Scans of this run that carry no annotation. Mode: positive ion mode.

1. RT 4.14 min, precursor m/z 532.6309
(89.0619 38)
(133.0846 33)
(177.1138 33)
(226.9505 11)
(305.1605 38)
(393.2049 24)
(437.2270 16)
(481.2623 50)
(492.2539 17)
(501.2431 17)
(506.5818 13)
(521.2554 25)
(521.5891 12)
(525.2888 38)
(530.6111 100)
(530.9420 57)

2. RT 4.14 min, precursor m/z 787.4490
(89.0611 46)
(133.0844 100)
(175.0952 33)
(177.1141 82)
(178.1153 41)
(283.1743 39)
(327.1955 51)
(371.2309 46)
(375.2009 25)
(393.2155 35)
(415.2513 31)
(459.2824 26)
(481.2548 28)
(515.7892 33)
(569.3265 35)
(644.0128 38)
(730.2705 24)
(740.3937 25)
(743.7687 27)
(784.4224 52)
(784.9294 78)
(785.4298 96)

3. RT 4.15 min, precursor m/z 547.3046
(95.0478 7)
(159.0976 7)
(205.1031 7)
(305.1526 8)
(360.3798 7)
(369.3021 7)
(398.8542 8)
(438.2470 7)
(481.2489 9)
(481.2833 10)
(486.9055 8)
(503.2663 10)
(514.7599 15)
(515.9103 11)
(541.8549 7)
(545.2847 100)
(545.6190 72)

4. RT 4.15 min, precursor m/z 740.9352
(87.0459 17)
(89.0598 58)
(133.0863 100)
(134.0872 9)
(135.1000 10)
(157.0880 9)
(175.1007 21)
(177.1125 66)
(195.1195 10)
(199.0984 12)
(217.1040 11)
(219.1258 8)
(228.1256 12)
(231.1216 9)
(239.1471 13)
(241.1381 9)
(243.1229 10)
(283.1797 16)
(284.1783 9)
(305.1577 8)
(309.1866 9)
(327.2035 22)
(328.2013 12)
(331.1768 13)
(371.2263 28)
(372.2315 9)
(375.1989 17)
(376.2053 9)
(390.1941 8)
(415.2589 9)
(459.2789 15)
(463.2568 12)
(503.2988 14)
(507.2852 8)
(644.0166 23)
(732.4025 8)

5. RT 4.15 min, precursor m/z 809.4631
(91.9846 27)
(133.0857 100)
(185.1158 24)
(221.1365 27)
(244.1287 25)
(261.1265 33)
(327.2050 21)
(371.2313 22)
(622.0309 50)
(644.0159 45)
(714.9453 24)
(798.4518 22)
(806.4295 73)
(806.9553 69)
(807.4661 45)

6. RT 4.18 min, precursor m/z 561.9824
(89.0599 21)
(133.0833 11)
(169.1014 8)
(177.1133 11)
(283.1740 7)
(309.6679 8)
(349.1907 7)
(393.2072 11)
(437.2454 10)
(481.2630 11)
(517.9373 17)
(518.2687 9)
(523.2704 6)
(525.2763 14)
(526.2933 7)
(530.9174 7)
(533.6221 7)
(543.2634 8)
(543.5870 10)
(544.2698 7)
(547.6207 10)
(556.8998 6)
(559.9580 100)
(560.2983 54)

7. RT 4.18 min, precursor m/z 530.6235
(89.0599 100)
(111.0440 16)
(113.0574 22)
(133.0853 53)
(144.0763 22)
(157.0866 19)
(256.9585 15)
(302.1668 15)
(305.1616 31)
(349.1775 27)
(391.1921 16)
(393.2010 41)
(394.2081 22)
(430.8997 14)
(437.2386 21)
(438.2368 16)
(461.2416 14)
(481.2617 63)
(482.2616 33)
(482.8358 14)
(525.2870 65)

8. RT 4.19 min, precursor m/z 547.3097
(87.0451 20)
(89.0606 37)
(133.0835 19)
(144.0761 14)
(177.1120 11)
(261.1292 16)
(305.1513 9)
(329.0879 10)
(349.1846 23)
(426.2129 9)
(437.2335 29)
(481.2625 33)
(510.7082 11)
(521.2471 9)
(525.2935 19)
(536.2713 11)
(537.7908 11)
(545.2852 95)
(545.6190 100)

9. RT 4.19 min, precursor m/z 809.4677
(89.0611 51)
(133.0870 86)
(134.0942 22)
(177.1149 59)
(287.1451 19)
(419.2368 15)
(459.2799 30)
(534.8667 15)
(622.0336 18)
(644.0108 30)
(680.9009 16)
(736.1865 17)
(750.7693 16)
(798.4626 34)
(798.9352 23)
(806.4351 79)
(806.9421 100)
(807.4527 26)
(807.9337 33)

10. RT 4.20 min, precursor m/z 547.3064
(89.0597 13)
(111.0439 5)
(133.0846 20)
(173.0744 4)
(177.1122 7)
(349.1859 13)
(383.1959 4)
(393.2137 12)
(437.2371 11)
(481.2607 11)
(503.2602 4)
(525.2896 9)
(545.2850 100)
(545.3880 5)
(545.6215 76)

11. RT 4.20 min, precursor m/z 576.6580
(89.0593 62)
(133.0873 84)
(173.1045 19)
(177.1137 27)
(192.9445 18)
(349.1819 40)
(375.2095 32)
(437.2369 18)
(447.3341 19)
(464.8199 18)
(481.2607 27)
(482.2808 17)
(511.9354 20)
(525.2870 30)
(532.6183 26)
(532.9622 18)
(557.9406 18)
(574.6421 92)
(574.9673 100)

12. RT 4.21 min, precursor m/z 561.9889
(89.0607 39)
(133.0853 36)
(177.1107 14)
(274.1414 12)
(288.9248 14)
(305.1599 21)
(349.1779 10)
(393.2112 13)
(426.2325 9)
(437.2381 25)
(477.7696 8)
(481.2592 19)
(525.2815 15)
(559.9601 77)
(560.2922 100)

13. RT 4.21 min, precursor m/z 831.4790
(133.0880 100)
(177.1142 68)
(221.1338 67)
(459.2732 39)
(481.2755 50)
(796.3635 39)
(820.4631 57)
(821.4669 44)
(828.4348 85)
(828.9608 43)
(829.4583 86)
(829.9716 36)

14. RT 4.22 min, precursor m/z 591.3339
(89.0607 38)
(133.0861 36)
(134.0846 11)
(177.1120 19)
(203.1360 17)
(215.1385 12)
(225.1096 15)
(247.0851 12)
(349.1854 13)
(386.8620 13)
(393.2075 28)
(437.2368 17)
(481.2635 36)
(525.2955 21)
(547.2914 23)
(559.9387 15)
(560.2847 13)
(576.9706 11)
(589.3132 100)
(589.6495 70)

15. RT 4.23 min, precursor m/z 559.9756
(89.0611 100)
(99.0442 12)
(133.0850 57)
(134.0894 13)
(137.0652 19)
(166.0905 21)
(217.1059 13)
(243.1217 13)
(305.1590 13)
(327.1976 14)
(349.1801 21)
(390.0879 16)
(393.1994 34)
(419.2267 14)
(437.2316 25)
(463.2668 13)
(481.2590 27)
(482.2612 14)
(523.0211 13)
(525.2853 28)
(552.6817 15)

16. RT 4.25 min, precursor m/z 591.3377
(87.0486 10)
(89.0598 30)
(133.0863 48)
(144.0767 24)
(166.0916 20)
(177.1113 14)
(185.1307 44)
(195.1237 14)
(202.1559 16)
(203.1397 29)
(217.1058 10)
(305.1555 20)
(339.1972 11)
(426.7369 10)
(437.2502 13)
(440.2516 10)
(490.9269 11)
(501.3261 12)
(504.3326 23)
(523.3806 19)
(525.2870 19)
(526.3026 13)
(571.3203 14)
(579.9738 12)
(589.3185 100)
(589.6497 46)

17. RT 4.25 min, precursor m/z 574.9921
(89.0596 83)
(133.0887 100)
(139.0760 15)
(144.0795 27)
(177.1133 27)
(243.1313 17)
(271.0155 17)
(305.1546 30)
(374.1917 14)
(394.2132 14)
(437.2346 33)
(481.2616 35)
(487.7043 16)
(525.2914 24)

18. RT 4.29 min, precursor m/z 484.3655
(112.0894 5)
(164.1184 5)
(422.3079 4)
(437.3222 4)
(449.3168 30)
(450.3160 15)
(466.3434 100)
(467.3425 46)
(468.3483 9)

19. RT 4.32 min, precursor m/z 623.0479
(289.9417 6)
(331.9543 8)
(333.9496 4)
(351.9582 6)
(353.9579 6)
(393.9712 16)
(413.9754 9)
(415.9743 11)
(455.9869 13)
(475.9939 17)
(477.9888 37)
(540.0063 100)
(541.0063 11)
(558.0149 24)

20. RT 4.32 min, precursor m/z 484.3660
(133.1000 5)
(147.1184 6)
(156.0751 5)
(159.1158 5)
(173.1028 5)
(177.1150 4)
(187.1241 5)
(216.1370 4)
(247.1722 5)
(256.1877 5)
(286.8819 5)
(431.1611 7)
(431.3068 4)
(432.1654 4)
(437.3147 8)
(438.3177 8)
(449.1657 6)
(449.3183 33)
(450.3157 8)
(466.3442 100)
(467.3457 38)
(468.3423 7)

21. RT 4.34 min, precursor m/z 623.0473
(331.9550 11)
(393.9710 20)
(413.9778 12)
(415.9706 10)
(455.9874 28)
(457.9810 4)
(475.9958 17)
(477.9900 42)
(478.9897 5)
(540.0064 100)
(541.0082 11)
(558.0162 35)

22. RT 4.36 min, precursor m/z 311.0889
(65.0392 6)
(80.0499 6)
(92.0499 45)
(99.0558 6)
(108.0447 70)
(109.0471 5)
(124.0511 4)
(127.0497 5)
(141.0531 11)
(154.0610 17)
(155.0684 5)
(156.0121 29)
(156.0772 100)
(157.0804 12)
(173.0594 15)
(218.0231 5)
(245.1053 7)

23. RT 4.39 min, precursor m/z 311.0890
(92.0497 43)
(108.0448 62)
(109.0489 5)
(127.0499 4)
(141.0533 7)
(154.0613 20)
(155.0679 6)
(156.0121 27)
(156.0774 100)
(157.0797 7)
(173.0593 14)
(245.1051 6)

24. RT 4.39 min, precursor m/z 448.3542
(128.0714 6)
(255.2107 4)
(428.3169 13)
(430.3318 100)
(431.3366 25)

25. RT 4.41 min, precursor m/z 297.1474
(83.0299 5)
(90.9803 4)
(109.0458 100)
(110.0486 10)
(116.0488 8)
(154.0617 6)
(158.9314 8)
(166.0667 11)
(190.0543 5)
(215.0844 9)
(218.9414 6)
(221.0604 6)
(222.0722 5)
(227.0745 11)
(228.0886 6)
(234.0707 30)
(235.0666 6)
(237.0598 5)
(240.0771 5)
(241.0866 7)
(246.0718 12)
(247.0779 27)
(248.0822 5)
(259.0805 4)
(262.0996 14)
(263.1030 7)
(279.1277 8)

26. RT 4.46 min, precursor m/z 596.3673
(126.0916 4)
(343.1601 4)
(344.1693 14)
(345.1812 65)
(346.1831 13)
(470.2654 100)
(471.2680 31)
(472.2698 7)

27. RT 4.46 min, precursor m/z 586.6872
(89.0605 16)
(102.0654 11)
(133.0862 13)
(155.0988 15)
(166.0891 14)
(309.1982 7)
(343.1644 100)
(414.8524 7)
(439.9973 8)
(466.2322 11)
(467.2459 15)
(501.7805 9)
(544.1175 8)

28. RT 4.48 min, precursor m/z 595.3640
(126.0903 5)
(133.0870 7)
(153.0166 5)
(343.1635 32)
(344.1684 24)
(345.1813 55)
(346.1879 13)
(426.3121 5)
(460.8733 5)
(468.2415 9)
(470.2660 100)
(471.2663 16)
(472.2545 6)
(592.3218 8)
(593.3252 12)

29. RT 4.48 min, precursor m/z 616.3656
(89.0609 96)
(124.0797 54)
(131.0681 56)
(133.0874 83)
(144.0801 81)
(177.1127 100)
(232.1365 55)
(571.2290 50)

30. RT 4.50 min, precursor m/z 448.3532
(100.0764 5)
(128.0712 32)
(161.1341 5)
(430.3318 100)
(431.3347 36)
(432.3398 5)

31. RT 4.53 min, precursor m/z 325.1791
(109.0452 100)
(110.0486 8)
(116.0500 17)
(156.0807 5)
(166.0652 14)
(221.0642 11)
(222.0718 7)
(227.0735 11)
(234.0712 30)
(235.0779 7)
(238.0665 6)
(242.0956 8)
(246.0728 9)
(247.0794 28)
(248.0855 4)
(250.1037 4)
(262.1030 27)

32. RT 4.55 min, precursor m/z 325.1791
(83.0294 4)
(109.0451 100)
(110.0480 6)
(116.0497 15)
(166.0653 15)
(215.0877 5)
(221.0661 9)
(222.0704 7)
(227.0744 9)
(234.0716 23)
(235.0812 9)
(236.0876 5)
(242.0958 8)
(246.0729 5)
(247.0798 30)
(248.0838 5)
(262.1033 23)

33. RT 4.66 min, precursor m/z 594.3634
(73.0291 12)
(73.0636 9)
(80.0550 9)
(87.0460 10)
(89.0596 48)
(90.0635 10)
(98.0617 12)
(102.0683 29)
(116.0705 28)
(124.0808 35)
(131.0722 13)
(133.0869 90)
(144.0773 31)
(146.0949 10)
(149.1073 17)
(166.0884 10)
(166.1346 12)
(167.1184 14)
(168.1040 13)
(177.1121 23)
(185.1299 25)
(186.1314 11)
(202.1563 22)
(203.1395 31)
(204.1432 9)
(343.1689 14)
(344.1741 9)
(390.3088 28)
(392.8850 12)
(466.2435 8)
(486.3249 14)
(504.3291 32)
(505.3333 18)
(575.4048 13)
(591.3133 12)
(592.4362 100)

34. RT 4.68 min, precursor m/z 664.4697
(89.0579 6)
(112.0775 13)
(114.0924 7)
(131.1145 6)
(150.0908 8)
(209.1284 100)
(210.1310 11)
(221.1238 6)
(229.1045 5)
(239.1399 8)
(257.1474 18)
(275.1591 87)
(276.1623 8)
(390.3038 49)
(391.3008 6)
(396.2958 7)
(415.3087 5)
(425.8501 4)
(452.3926 5)
(534.3276 6)
(544.4122 8)
(622.0157 7)

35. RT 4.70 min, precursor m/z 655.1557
(87.0445 16)
(89.0597 30)
(102.0685 15)
(103.0682 5)
(124.0803 33)
(133.0864 100)
(144.0758 14)
(146.0948 14)
(149.1346 5)
(155.0380 6)
(155.0990 16)
(164.1001 5)
(166.0883 17)
(168.1084 16)
(169.1138 5)
(175.0995 7)
(177.1118 25)
(178.1118 6)
(188.1049 8)
(199.1243 7)
(210.1140 7)
(212.1319 7)
(221.1386 23)
(232.1305 10)
(243.1500 8)
(250.7979 6)
(254.1498 5)
(306.1292 5)
(327.1970 6)
(329.1785 7)
(353.2172 5)
(371.2267 9)
(522.8423 6)
(555.5118 5)
(555.7208 5)
(639.3007 5)

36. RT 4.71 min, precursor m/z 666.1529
(89.0592 21)
(102.0679 15)
(117.0914 5)
(124.0811 17)
(131.0730 7)
(133.0864 100)
(134.0877 11)
(146.0949 7)
(155.0995 25)
(157.0848 7)
(166.0904 11)
(177.1130 39)
(178.1149 7)
(187.0967 5)
(188.1038 14)
(199.1248 13)
(209.1307 8)
(210.1209 10)
(221.1365 24)
(230.9987 5)
(232.1303 6)
(257.1491 10)
(275.1597 48)
(276.1604 11)
(310.1933 5)
(543.8035 5)
(559.2984 5)
(603.3268 5)
(622.0324 8)
(664.3802 5)
(664.4547 51)

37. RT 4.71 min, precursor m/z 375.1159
(129.0699 5)
(183.0293 9)
(250.9408 4)
(273.0475 6)
(299.0545 5)
(301.0574 5)
(302.0368 11)
(317.0705 6)
(330.0418 8)
(345.0595 100)
(346.0677 25)
(360.0824 5)

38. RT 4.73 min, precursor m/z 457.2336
(81.0325 15)
(95.0493 100)
(109.0659 15)
(119.0848 16)
(133.1021 17)
(143.0866 24)
(145.0663 20)
(145.1022 13)
(157.1019 26)
(159.1179 13)
(169.1005 22)
(171.0786 13)
(171.1157 26)
(173.0959 16)
(181.1011 13)
(183.1155 26)
(185.0945 17)
(195.1178 12)
(197.0963 21)
(199.1125 16)
(209.0965 16)
(211.1111 15)
(211.1474 23)
(223.1124 14)
(223.1485 14)
(225.1661 12)
(227.1795 66)
(228.1837 18)
(229.0876 14)
(229.1218 22)
(237.1672 15)
(249.1293 15)
(257.1544 17)
(275.1422 15)
(277.1224 16)
(295.1315 14)

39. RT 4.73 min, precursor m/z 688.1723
(87.0451 8)
(89.0597 41)
(102.0680 14)
(118.0975 5)
(124.0816 16)
(131.0708 13)
(133.0870 100)
(134.0885 8)
(144.0759 14)
(146.0927 15)
(155.0982 11)
(157.0870 5)
(161.1181 7)
(168.1040 12)
(175.0993 7)
(177.1121 35)
(178.1238 5)
(188.1051 10)
(188.9178 6)
(199.1257 8)
(219.1171 6)
(221.1173 5)
(221.1386 22)
(226.9495 5)
(232.1303 9)
(243.1502 11)
(309.1793 7)
(393.2068 5)
(547.4868 4)
(641.1661 12)
(643.1964 5)
(682.1489 5)

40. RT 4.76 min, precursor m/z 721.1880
(73.0303 5)
(80.0550 6)
(89.0597 50)
(90.0658 5)
(102.0683 24)
(111.0726 7)
(124.0802 55)
(131.0704 23)
(133.0855 100)
(134.0907 18)
(137.0701 5)
(144.0770 13)
(146.0943 22)
(155.0991 41)
(166.0912 17)
(168.1064 16)
(175.0970 5)
(177.1123 75)
(188.1028 13)
(189.7746 6)
(199.1244 35)
(207.7863 8)
(210.1156 18)
(212.1321 9)
(219.1175 12)
(221.1368 30)
(232.1292 15)
(241.8275 6)
(243.1579 9)
(265.1484 9)
(276.1452 6)
(309.1875 8)
(529.3211 7)
(556.8403 6)
(653.5823 5)

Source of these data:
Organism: Homo sapiens
Instrument: maXis
Preparation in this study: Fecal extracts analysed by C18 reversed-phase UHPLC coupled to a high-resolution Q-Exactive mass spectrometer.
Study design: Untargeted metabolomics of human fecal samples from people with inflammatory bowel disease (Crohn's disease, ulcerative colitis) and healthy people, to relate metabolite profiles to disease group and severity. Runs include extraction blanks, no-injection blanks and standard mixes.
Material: feces
Clinical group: Crohn's disease
Data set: IBD Severity Part 2 Human Samples
